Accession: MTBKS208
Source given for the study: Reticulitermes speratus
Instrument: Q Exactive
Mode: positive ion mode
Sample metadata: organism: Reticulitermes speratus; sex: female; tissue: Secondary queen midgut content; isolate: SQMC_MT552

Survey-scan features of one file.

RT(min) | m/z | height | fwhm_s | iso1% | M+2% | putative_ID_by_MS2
43.65 | 771.5905 | 4.6e5 | 11 | 50 | 17 |
43.65 | 755.6165 | 1.6e5 | 11 | 50 | - |
43.71 | 882.7346 | 4.5e5 | 10 | 74 | 27 |
43.71 | 998.7884 | 3.4e5 | 10 | 64 | 22 |
43.71 | 903.6638 | 2.4e5 | 10 | 69 | 27 |
43.71 | 808.7034 | 2.4e5 | 16 | 54 | - |
43.71 | 738.6614 | 2.3e5 | 24 | 42 | - |
43.71 | 1019.7179 | 1.8e5 | 10 | 79 | 25 |
43.74 | 776.6770 | 6.3e5 | 18 | 53 | 16 | TG 45:3, C48H86O6 [M+NH4]+
43.74 | 797.6062 | 2.5e5 | 18 | 62 | 15 |
43.85 | 788.6768 | 5.8e5 | 8 | 52 | - | C49H86O6 [M+NH4]+
43.85 | 834.7190 | 2.9e5 | 18 | 59 | 20 |
43.85 | 868.7247 | 2.8e5 | 12 | 51 | 17 |
43.85 | 809.6061 | 2.3e5 | 10 | 65 | - |
43.91 | 915.6697 | 1.3e5 | 16 | 56 | - |
43.95 | 814.6927 | 8.1e5 | 10 | 57 | 18 |
43.95 | 835.6221 | 3.4e5 | 10 | 58 | 25 |
43.95 | 894.7404 | 3.1e5 | 16 | 56 | 18 |
44.01 | 802.6928 | 1.5e6 | 10 | 59 | 16 |
44.01 | 823.6220 | 6.3e5 | 10 | 58 | 19 |
44.01 | 860.7345 | 2.8e5 | 21 | 67 | 20 |
44.01 | 807.6479 | 1.9e5 | 10 | 54 | 16 |
44.01 | 769.6322 | 1.4e5 | 15 | 48 | 17 |
44.01 | 998.7876 | 1.4e5 | 12 | 75 | 27 |
44.04 | 764.6770 | 9.6e5 | 15 | 53 | 15 |
44.04 | 785.6066 | 3.9e5 | 15 | 53 | 16 |
44.08 | 752.6770 | 2.3e5 | 31 | 51 | - |
44.43 | 790.6925 | 4.3e5 | 32 | 54 | - | TG 46:3, C49H88O6 [M+NH4]+
44.46 | 811.6221 | 1.9e5 | 32 | 48 | 24 |
44.50 | 816.7085 | 2.0e5 | 27 | - | - |
44.50 | 886.7505 | 1.8e5 | 9 | 55 | 14 |
44.70 | 896.7561 | 7.6e5 | 13 | - | - |
44.70 | 917.6854 | 3.3e5 | 13 | 55 | 25 |
44.76 | 944.7045 | 1.5e5 | 13 | - | - |
44.79 | 740.6770 | 1.6e5 | 11 | 44 | - |
44.83 | 836.7345 | 3.4e5 | 16 | 46 | 15 |
44.86 | 778.6928 | 3.8e6 | 10 | 54 | - | TG 45:2, C48H88O6 [M+NH4]+
44.86 | 799.6221 | 1.3e6 | 10 | 55 | 20 |
44.86 | 766.6927 | 1.2e6 | 14 | 55 | 15 | TG 44:1, C47H88O6 [M+NH4]+
44.86 | 787.6221 | 4.8e5 | 14 | 40 | 22 |
44.86 | 783.6480 | 4.0e5 | 10 | 61 | - |
44.86 | 860.7345 | 1.9e5 | 10 | 67 | - |
44.86 | 771.6481 | 1.6e5 | 14 | 60 | 15 |
44.93 | 804.7085 | 5.7e6 | 12 | 57 | 17 | TG 47:3, C50H90O6 [M+NH4]+
44.93 | 825.6376 | 1.7e6 | 12 | 54 | 20 |
44.93 | 809.6636 | 6.2e5 | 12 | 51 | 14 |
44.93 | 886.7510 | 2.3e5 | 12 | 69 | - |
44.96 | 896.7561 | 8.5e5 | 10 | 68 | 20 |
44.96 | 862.7501 | 7.3e5 | 16 | 62 | 17 |
44.96 | 917.6857 | 3.4e5 | 10 | - | - |
44.96 | 911.7750 | 2.0e5 | 10 | 26 | - |
44.99 | 943.7013 | 2.7e5 | 15 | - | - |
44.99 | 931.7003 | 1.3e5 | 12 | 67 | 24 |
45.02 | 922.7720 | 6.5e5 | 15 | 64 | 22 |
45.09 | 880.7191 | 3.8e6 | 12 | 67 | 21 |
45.09 | 901.6480 | 7.5e5 | 12 | 70 | 27 |
45.09 | 885.6738 | 2.8e5 | 12 | 70 | 22 |
45.09 | 830.7242 | 2.3e5 | 14 | 56 | - | C52H92O6 [M+NH4]+
45.09 | 863.6921 | 1.6e5 | 10 | 59 | 20 |
45.12 | 754.6927 | 1.8e5 | 14 | 45 | - |
45.19 | 780.7084 | 1.2e6 | 16 | 53 | 17 | TG 45:1, C48H90O6 [M+NH4]+
45.19 | 856.7397 | 1.5e5 | 10 | 59 | - |
45.22 | 792.7085 | 2.0e6 | 25 | 53 | - |
45.22 | 948.7877 | 8.3e5 | 27 | 69 | 22 |
45.22 | 813.6383 | 7.1e5 | 25 | 50 | - |
45.22 | 801.6376 | 4.1e5 | 17 | 53 | 19 |
45.22 | 969.7169 | 3.2e5 | 29 | 65 | 26 |
45.22 | 797.6635 | 2.6e5 | 23 | 55 | - |
45.25 | 910.7719 | 2.9e5 | 12 | 60 | 21 |
45.28 | 823.6793 | 1.8e5 | 23 | 53 | - |
45.32 | 818.7241 | 1.5e6 | 25 | 55 | - |
45.32 | 839.6532 | 5.9e5 | 23 | 59 | - |
45.51 | 844.7397 | 1.1e6 | 14 | 53 | - | TG 50:4, C53H94O6 [M+NH4]+
45.51 | 832.7398 | 6.6e5 | 35 | 56 | - | TG 49:3, C52H94O6 [M+NH4]+
45.51 | 865.6690 | 4.1e5 | 14 | 54 | - |
45.51 | 853.6692 | 2.7e5 | 24 | 54 | 20 |
45.54 | 806.7241 | 1.0e6 | 27 | 54 | - | TG 47:2, C50H92O6 [M+NH4]+
45.54 | 827.6536 | 4.3e5 | 23 | 52 | - |
45.54 | 870.7552 | 1.6e5 | 24 | 65 | - |
45.67 | 896.7715 | 2.1e5 | 16 | 69 | 70 |
45.70 | 924.7877 | 1.4e6 | 10 | 63 | 19 |
45.70 | 945.7168 | 5.5e5 | 12 | 57 | 22 |
45.70 | 929.7432 | 1.8e5 | 10 | 58 | 19 |
45.73 | 950.8034 | 2.5e6 | 10 | 63 | 24 |
45.73 | 971.7326 | 9.8e5 | 10 | 60 | 23 |
45.73 | 858.7553 | 2.8e5 | 16 | 59 | - | TG 51:4, C54H96O6 [M+NH4]+
45.73 | 955.7586 | 2.7e5 | 10 | 61 | 27 |
45.80 | 573.9004 | 4.6e5 | 8 | 19 | - |
45.90 | 768.7082 | 3.5e5 | 12 | 52 | 16 |
45.94 | 794.7242 | 3.2e6 | 12 | 56 | 15 |
45.94 | 815.6535 | 9.4e5 | 12 | 55 | 19 |
45.94 | 799.6794 | 3.4e5 | 12 | 57 | 16 |
45.94 | 898.7821 | 1.6e5 | 12 | 49 | - | C57H100O6 [M+NH4]+
45.94 | 929.7422 | 1.4e5 | 10 | 78 | - |
45.97 | 924.7876 | 1.5e6 | 10 | 63 | 19 |
45.97 | 945.7169 | 5.4e5 | 10 | 57 | 24 |
45.97 | 938.8029 | 1.8e5 | 8 | 65 | 23 |
46.00 | 820.7399 | 6.3e6 | 14 | 55 | 17 | TG 48:2, C51H94O6 [M+NH4]+
46.00 | 950.8033 | 2.2e6 | 12 | 66 | 20 |
46.00 | 841.6689 | 1.6e6 | 14 | 60 | 21 |
46.00 | 971.7327 | 7.7e5 | 12 | 66 | 25 |
46.00 | 825.6947 | 5.7e5 | 14 | 64 | 18 |
46.00 | 955.7588 | 2.1e5 | 12 | 55 | - |
46.19 | 782.7243 | 3.0e5 | 12 | 63 | 18 | C48H96NO6+
46.23 | 829.6690 | 6.5e5 | 14 | 53 | 21 |
46.26 | 808.7399 | 2.5e6 | 12 | 55 | 16 |
46.26 | 813.6950 | 2.6e5 | 12 | 51 | 18 |
46.29 | 872.7710 | 2.3e6 | 16 | 64 | 22 |
46.29 | 893.7004 | 6.7e5 | 16 | 64 | 25 |
46.29 | 877.7259 | 2.1e5 | 16 | 63 | 30 |
46.33 | 846.7554 | 6.3e6 | 18 | 59 | 19 | TG 50:3, C53H96O6 [M+NH4]+
46.33 | 834.7558 | 4.1e6 | 14 | 58 | 18 | TG 49:2, C52H96O6 [M+NH4]+
46.33 | 867.6846 | 1.7e6 | 18 | 58 | 22 |
46.33 | 855.6845 | 1.1e6 | 18 | 56 | 22 |
46.33 | 851.7106 | 5.8e5 | 18 | 65 | 16 |
46.33 | 839.7108 | 4.0e5 | 16 | 61 | 21 | C52H96NaO6+
46.43 | 898.7869 | 1.6e6 | 12 | 66 | - |
46.43 | 919.7162 | 5.5e5 | 12 | 63 | 27 |
46.43 | 903.7420 | 1.6e5 | 12 | 49 | - |
46.49 | 860.7710 | 1.2e6 | 17 | 59 | 21 | TG 51:3, C54H98O6 [M+NH4]+
46.49 | 881.7002 | 3.9e5 | 19 | 55 | 23 |
46.52 | 865.7260 | 1.4e5 | 17 | 70 | - |
46.65 | 952.8191 | 2.5e5 | 11 | 64 | 20 |
46.69 | 900.8014 | 4.6e5 | 9 | 62 | 21 |
46.72 | 886.7867 | 4.0e5 | 13 | 67 | - | C56H100O6 [M+NH4]+
46.88 | 843.6851 | 1.1e6 | 12 | 60 | 20 |
46.88 | 796.7413 | 6.1e5 | 10 | 53 | 17 |
46.88 | 952.8185 | 2.6e5 | 10 | 59 | - |
46.88 | 817.6706 | 1.6e5 | 10 | 55 | - |
46.92 | 822.7557 | 4.9e6 | 12 | 55 | 16 | TG 48:1, C51H96O6 [M+NH4]+
46.92 | 827.7110 | 4.0e5 | 12 | 53 | 21 |
46.95 | 848.7715 | 2.9e7 | 10 | 60 | 18 | TG 50:2, C53H98O6 [M+NH4]+
46.95 | 869.7003 | 5.0e6 | 12 | 64 | 23 |
46.95 | 853.7258 | 2.0e6 | 10 | 60 | 17 | C53H98NaO6+
46.95 | 924.8029 | 3.0e5 | 10 | 55 | - |
46.95 | 549.4883 | 1.6e5 | 10 | 41 | - |
47.01 | 327.0081 | 3.6e5 | 1910 | - | - |
47.08 | 874.7869 | 1.4e7 | 18 | 60 | 20 |
47.08 | 895.7161 | 3.1e6 | 16 | 62 | 22 |
47.08 | 879.7418 | 1.1e6 | 18 | 63 | 20 |
47.15 | 926.8175 | 4.1e5 | 12 | 65 | - |
47.15 | 810.7561 | 3.8e5 | 12 | 53 | 19 | TG 47:0, C50H96O6 [M+NH4]+
47.18 | 900.8027 | 2.7e7 | 10 | 62 | 21 |
47.18 | 921.7316 | 4.9e6 | 12 | 59 | 27 |
47.18 | 836.7713 | 3.6e6 | 10 | 58 | 17 | TG 49:1, C52H98O6 [M+NH4]+
47.18 | 905.7573 | 1.8e6 | 10 | 65 | 22 |
47.18 | 857.7008 | 6.2e5 | 12 | 56 | 21 |
47.18 | 841.7266 | 2.0e5 | 16 | 62 | 21 |
47.25 | 862.7872 | 9.3e6 | 10 | 60 | 18 | TG 51:2, C54H100O6 [M+NH4]+
47.25 | 883.7162 | 2.1e6 | 12 | 58 | 21 |
47.25 | 867.7420 | 7.3e5 | 12 | 58 | 19 |
47.41 | 888.8026 | 1.8e6 | 13 | 62 | 22 | TG 53:3, C56H102O6 [M+NH4]+
47.41 | 909.7318 | 5.2e5 | 13 | 59 | 23 |
47.41 | 893.7577 | 1.6e5 | 13 | 66 | 21 |
47.78 | 871.7168 | 7.0e5 | 17 | 62 | 22 |
47.78 | 824.7712 | 5.1e5 | 11 | 52 | 22 |
47.78 | 855.7421 | 3.1e5 | 11 | 56 | - |
47.81 | 876.8031 | 4.5e7 | 9 | 63 | 20 | TG 52:2, C55H102O6 [M+NH4]+
47.81 | 850.7871 | 5.7e6 | 9 | 60 | 18 |
47.81 | 897.7321 | 4.0e6 | 11 | 60 | 24 |
47.81 | 881.7577 | 1.9e6 | 11 | 61 | 18 |
47.81 | 329.0051 | 3.7e5 | 1748 | - | - |
47.84 | 876.7134 | 2.5e5 | 12 | - | - |
47.84 | 577.5200 | 2.4e5 | 9 | 53 | - |
47.84 | 1762.5884 | 1.7e5 | 8 | - | - |
47.88 | 902.8184 | 5.7e7 | 10 | 63 | 21 |
47.88 | 923.7472 | 5.0e6 | 12 | 60 | 26 |
47.88 | 907.7729 | 2.3e6 | 12 | 60 | 22 | C57H104NaO6+
47.88 | 603.5352 | 3.5e5 | 10 | 42 | - | C39H72O5 [M+H-H2O]+
47.88 | 930.8482 | 1.8e5 | 12 | 64 | - |
47.88 | 269.2111 | 1.4e5 | 782 | - | - |
47.88 | 393.2905 | 1.4e5 | 1050 | - | - |
47.88 | 225.7041 | 1.3e5 | 10 | - | - |
48.02 | 838.7864 | 1.7e5 | 28 | 51 | - | C52H100O6 [M+NH4]+
48.05 | 864.8027 | 1.5e6 | 12 | 53 | 18 | TG 51:1, C54H102O6 [M+NH4]+
48.05 | 885.7321 | 3.0e5 | 12 | 66 | 27 |
48.05 | 869.7582 | 1.4e5 | 12 | 53 | 23 |
48.08 | 890.8186 | 4.0e6 | 10 | 63 | 20 | TG 53:2, C56H104O6 [M+NH4]+
48.08 | 911.7474 | 9.9e5 | 11 | 65 | 28 |
48.08 | 895.7736 | 3.5e5 | 11 | 69 | 22 |
48.08 | 928.8340 | 2.0e5 | 19 | 71 | - |
48.23 | 916.8341 | 2.7e5 | 15 | 71 | 24 | C58H110NO6+
48.62 | 878.8183 | 2.1e6 | 8 | 60 | 18 | TG 52:1, C55H104O6 [M+NH4]+
48.62 | 899.7478 | 4.3e5 | 10 | 62 | 27 |
48.62 | 883.7742 | 1.7e5 | 10 | 66 | 30 |
48.62 | 852.8025 | 1.5e5 | 10 | 58 | 24 |
48.65 | 904.8342 | 8.5e6 | 10 | 63 | 21 | TG 54:2, C57H106O6 [M+NH4]+
48.65 | 925.7632 | 1.8e6 | 10 | 62 | 29 |
48.65 | 909.7889 | 7.0e5 | 10 | 56 | 19 |
48.75 | 930.8497 | 4.0e5 | 16 | 71 | 21 |
48.86 | 918.8498 | 3.8e5 | 11 | 67 | 23 | C58H108O6 [M+NH4]+
48.86 | 892.8339 | 3.0e5 | 9 | 57 | 18 |
49.37 | 906.8496 | 3.8e5 | 9 | 64 | 22 |
49.39 | 932.8656 | 2.2e5 | 10 | 63 | 24 |
52.72 | 419.3156 | 2.2e5 | 510 | - | - | C26H43O4+
55.71 | 415.1757 | 1.6e5 | 437 | 15 | - |
56.96 | 340.0634 | 1.4e5 | 397 | - | - |
56.99 | 393.0656 | 3.3e5 | 352 | - | - |
56.99 | 362.9909 | 2.3e5 | 406 | - | - |
57.28 | 379.0136 | 8.5e5 | 352 | 16 | - |
57.28 | 513.8430 | 5.7e5 | 281 | - | - |
57.74 | 243.0193 | 1.6e5 | 498 | - | - |
58.12 | 372.1261 | 1.7e5 | 414 | - | - |
58.25 | 294.1487 | 4.3e5 | 520 | - | - |
58.25 | 360.9902 | 1.7e5 | 287 | - | - |
58.47 | 262.0503 | 2.6e5 | 451 | - | - |
58.47 | 354.1153 | 2.0e5 | 449 | - | - |
58.51 | 280.0967 | 4.9e5 | 491 | - | - |
58.54 | 414.1731 | 6.9e5 | 488 | - | - |
58.54 | 275.1178 | 4.2e5 | 526 | - | - |
58.54 | 633.9581 | 3.2e5 | 231 | - | - |
59.11 | 554.8695 | 1.4e5 | 231 | 21 | - |
59.31 | 597.8044 | 1.6e5 | 217 | - | - |
59.42 | 573.9005 | 2.6e6 | 263 | 20 | 6 |
59.42 | 571.9053 | 5.0e5 | 263 | 23 | - |
59.42 | 530.8697 | 3.0e5 | 197 | 17 | - |
59.45 | 220.0393 | 2.1e5 | 466 | - | - |
59.45 | 531.8534 | 1.3e5 | 256 | - | - |
